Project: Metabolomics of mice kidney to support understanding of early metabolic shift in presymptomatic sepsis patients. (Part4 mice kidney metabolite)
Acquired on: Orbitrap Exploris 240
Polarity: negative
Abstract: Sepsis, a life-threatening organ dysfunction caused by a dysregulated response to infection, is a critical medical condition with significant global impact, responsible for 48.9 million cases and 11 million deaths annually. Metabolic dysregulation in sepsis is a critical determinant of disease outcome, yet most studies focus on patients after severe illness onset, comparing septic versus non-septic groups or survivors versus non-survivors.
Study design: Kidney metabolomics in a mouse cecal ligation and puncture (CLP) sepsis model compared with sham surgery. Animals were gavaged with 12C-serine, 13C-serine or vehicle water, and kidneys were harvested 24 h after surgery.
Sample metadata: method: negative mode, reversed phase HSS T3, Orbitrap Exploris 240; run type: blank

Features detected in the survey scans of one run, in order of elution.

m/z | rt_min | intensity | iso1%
365.884 | 12.36 | 3.5e4 | -
355.849 | 12.36 | 3.0e4 | -
199.887 | 12.36 | 3.0e4 | -
184.890 | 12.36 | 3.0e4 | -
186.934 | 12.36 | 2.5e4 | -
519.778 | 12.37 | 4.2e4 | -
216.870 | 12.37 | 4.0e4 | -
289.895 | 12.37 | 3.9e4 | -
210.916 | 12.37 | 3.1e4 | -
517.779 | 12.37 | 2.8e4 | -
468.816 | 12.37 | 2.6e4 | -
187.904 | 12.37 | 2.5e4 | -
211.925 | 12.37 | 2.5e4 | -
175.961 | 12.38 | 3.7e4 | -
223.901 | 12.39 | 1.0e5 | -
525.772 | 12.39 | 3.0e4 | -
666.842 | 12.39 | 2.5e4 | -
454.135 | 12.40 | 3.4e4 | -
464.164 | 12.40 | 3.3e4 | -
597.791 | 12.40 | 2.9e4 | -
297.925 | 12.41 | 3.3e4 | -
224.909 | 12.41 | 3.0e4 | -
159.947 | 12.41 | 2.8e4 | -
630.764 | 12.41 | 2.7e4 | -
374.132 | 12.41 | 2.6e4 | -
274.960 | 12.42 | 3.7e4 | -
489.826 | 12.42 | 3.7e4 | -
418.846 | 12.42 | 3.6e4 | -
425.170 | 12.42 | 3.5e4 | -
318.798 | 12.42 | 3.1e4 | -
321.872 | 12.42 | 2.6e4 | -
128.871 | 12.42 | 2.6e4 | -
186.114 | 12.42 | 2.6e4 | -
229.862 | 12.43 | 5.1e4 | -
426.829 | 12.43 | 4.2e4 | -
265.148 | 12.43 | 4.0e4 | -
115.903 | 12.43 | 3.9e4 | -
495.791 | 12.43 | 2.8e4 | -
151.884 | 12.44 | 4.6e4 | -
256.921 | 12.44 | 2.8e4 | -
